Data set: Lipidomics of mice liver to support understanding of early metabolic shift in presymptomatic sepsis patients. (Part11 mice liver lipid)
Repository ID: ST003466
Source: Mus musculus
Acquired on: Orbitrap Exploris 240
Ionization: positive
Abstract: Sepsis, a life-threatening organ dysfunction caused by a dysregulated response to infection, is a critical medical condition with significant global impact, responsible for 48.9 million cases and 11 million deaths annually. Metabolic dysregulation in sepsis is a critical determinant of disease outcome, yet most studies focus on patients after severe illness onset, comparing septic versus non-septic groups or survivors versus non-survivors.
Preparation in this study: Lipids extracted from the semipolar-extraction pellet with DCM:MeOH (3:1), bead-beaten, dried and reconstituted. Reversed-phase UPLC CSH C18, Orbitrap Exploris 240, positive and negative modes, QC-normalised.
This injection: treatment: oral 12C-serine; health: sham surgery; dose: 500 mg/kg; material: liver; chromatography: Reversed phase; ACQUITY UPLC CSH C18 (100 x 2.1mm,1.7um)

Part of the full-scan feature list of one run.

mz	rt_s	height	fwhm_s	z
646.576	820	1.6e5	5	-
447.346	820	1.4e5	24	-
735.533	820	1.3e5	5	-
724.535	821	2.4e5	49	-
1020.844	821	1.6e5	28	1
970.740	821	1.5e5	15	-
843.666	822	4.2e5	7	1
685.204	822	2.5e5	57	-
702.489	822	2.2e5	7	-
782.607	822	2.2e5	3	-
297.082	822	1.4e5	12	-
595.530	822	1.1e6	4	1
313.274	822	7.9e5	5	1
747.469	822	3.8e5	4	1
815.457	822	3.3e5	3	-
675.471	822	3.3e5	4	1
1228.007	822	2.6e5	3	1
665.497	822	2.2e5	12	-
775.562	822	1.6e5	7	-
350.892	822	1.5e5	90	-
828.649	822	1.3e5	7	-
251.047	822	1.2e5	5	-
564.359	822	1.1e5	20	-
679.481	823	5.4e5	4	-
686.548	823	4.2e5	3	1
936.749	823	2.3e5	29	1
710.394	823	2.2e5	11	1
658.515	823	2.0e5	3	-
350.254	823	1.7e5	28	-
767.065	823	1.5e5	7	-
236.168	823	1.4e5	16	-
788.477	823	1.2e5	11	-
718.634	824	8.7e5	4	1
892.679	824	5.1e5	4	1
704.583	824	5.0e5	4	1
613.462	824	4.9e5	4	1
341.305	824	4.5e5	4	-
1312.068	824	3.4e5	3	-
674.608	824	2.9e5	4	1
623.501	824	2.8e5	5	-
760.645	824	2.5e5	3	-
729.499	824	2.5e5	5	1
549.416	824	1.8e5	7	-
541.462	824	1.7e5	5	-
600.468	824	1.6e5	44	-
832.504	824	1.4e5	20	-
672.533	824	1.3e5	3	-
611.628	824	1.2e5	38	-
797.485	824	1.1e5	4	-
1288.065	824	8.0e5	3	1
688.585	824	7.9e5	4	1
523.451	824	3.0e5	5	1
611.185	824	1.9e5	21	-
698.592	824	1.4e5	11	1
834.609	824	1.2e5	9	-
227.449	824	1.2e5	5	-
693.567	825	1.2e6	4	1
866.664	825	6.8e5	5	1
684.203	825	3.7e5	74	-
537.536	825	2.3e5	41	-
520.486	825	1.5e5	33	-
498.452	825	1.3e5	11	-
691.508	825	1.3e5	17	-
682.179	825	1.2e5	12	-
603.534	826	1.1e6	4	1
339.289	826	1.0e6	7	1
694.634	826	8.7e5	4	1
621.546	826	7.6e5	4	1
711.514	826	5.7e5	4	1
705.496	826	3.8e5	4	-
706.497	826	2.9e5	9	-
701.486	826	2.7e5	3	-
610.184	826	2.4e5	50	-
773.485	826	2.3e5	3	-
728.497	826	2.2e5	15	-
744.670	826	1.8e5	3	-
841.471	826	1.7e5	3	-
941.704	826	1.6e5	20	1
1305.972	826	1.6e5	4	1
704.516	826	1.5e5	10	-
884.711	826	1.1e5	6	-
543.340	826	1.3e5	15	-
984.725	826	1.2e5	14	-
730.535	826	1.2e5	9	-
601.519	826	1.1e5	5	-
746.326	828	3.0e5	4	1
665.656	828	2.0e5	4	-
758.606	828	1.8e5	3	-
993.815	828	1.2e5	10	-
658.553	828	9.6e5	3	1
679.673	828	5.1e5	3	1
774.601	828	4.5e5	5	1
796.581	828	1.5e5	15	1
214.918	828	1.1e5	34	-
576.572	829	7.8e5	4	1
667.671	829	7.6e5	4	1
868.680	829	4.8e5	5	1
632.538	829	2.3e5	4	1
678.652	829	1.2e5	4	-
566.549	830	2.8e5	4	1
1263.113	830	2.3e5	5	-
640.641	830	1.6e5	2	-
842.663	830	7.8e5	5	-
816.702	830	2.7e5	5	1
848.637	830	2.4e5	5	1
639.641	830	2.2e5	5	-
341.305	830	2.2e5	4	-
800.617	830	2.1e5	5	1
684.613	830	1.4e5	18	-
792.671	830	1.3e5	3	1
844.670	830	1.3e5	4	-
745.549	830	1.2e5	7	-
337.274	831	1.4e5	4	-
628.381	831	1.2e5	18	-
724.042	831	1.2e5	7	-
784.666	832	1.2e6	4	1
692.619	832	1.1e6	3	1
706.635	832	6.5e5	4	1
950.801	832	3.2e5	5	1
955.759	832	2.6e5	4	1
789.683	832	2.2e5	5	1
720.649	832	2.2e5	3	1
629.554	832	2.1e5	5	-
978.836	832	1.8e5	6	1
927.730	832	1.8e5	5	1
1006.866	832	1.4e5	5	1
720.874	832	1.1e5	12	-
656.582	832	1.1e5	14	-
1289.130	832	2.2e5	3	-
759.901	832	1.1e5	12	-
705.689	833	7.1e5	4	1
698.255	833	7.0e5	7	-
704.665	833	2.1e5	4	-
922.770	833	2.1e5	7	1
1314.200	833	1.8e5	3	-
699.256	834	5.1e5	5	1
824.617	834	1.4e5	4	-
756.634	834	1.3e5	11	-
691.673	834	2.4e5	4	1
602.587	835	1.2e6	3	1
658.554	835	4.2e5	4	-
827.700	835	2.4e5	5	1
702.413	835	2.1e5	27	1
823.666	836	6.5e5	5	1
1221.347	836	2.7e5	4	1
1220.345	836	2.2e5	5	-
891.654	836	1.7e5	5	1
715.674	837	3.7e5	4	1
561.407	837	1.3e5	3	-
695.559	837	1.2e5	7	-
844.646	837	1.1e5	3	-
522.443	837	8.4e5	5	1
686.440	837	4.9e5	29	-
690.603	837	1.5e5	7	1
833.711	837	1.4e5	5	-
564.644	838	1.0e6	4	1
828.650	838	7.3e5	4	1
833.605	838	5.6e5	4	1
884.712	838	3.7e5	4	1
856.682	838	2.8e5	4	1
849.581	838	2.7e5	4	1
870.699	838	2.0e5	4	1
605.511	838	1.4e5	4	-
664.588	839	1.2e6	4	1
685.517	839	5.9e5	4	1
692.619	839	1.9e5	5	-
706.635	839	1.8e5	4	1
701.409	840	4.2e5	28	-
631.528	841	2.9e5	4	1
626.572	841	1.8e5	4	1
647.503	841	1.2e5	4	-
1140.734	841	2.9e5	3	1
681.542	841	1.8e5	3	1
1067.644	841	1.6e5	3	1
622.614	841	1.6e5	3	-
676.588	841	1.5e5	3	-
666.687	842	5.1e5	5	1
593.598	842	4.9e5	6	1
615.580	842	1.6e5	6	-
652.672	842	1.1e5	5	-
652.588	843	2.0e5	5	1
654.567	843	1.5e5	6	1
418.880	843	1.1e5	34	-
659.520	843	1.1e5	5	-
657.544	843	2.1e5	5	-
587.423	844	3.3e5	5	1
548.459	845	7.8e5	5	1
688.622	845	1.8e5	6	1
707.702	846	1.2e6	4	1
616.603	846	9.2e5	4	1
672.568	846	4.4e5	4	1
693.688	846	2.5e5	4	1
666.640	846	2.1e5	6	1
648.629	846	1.6e5	6	-
687.444	846	1.5e5	48	-
640.624	846	1.1e5	5	-
685.436	847	9.1e5	30	-
608.598	847	9.9e5	4	1
630.580	847	9.5e5	4	1
681.687	847	4.3e5	4	1
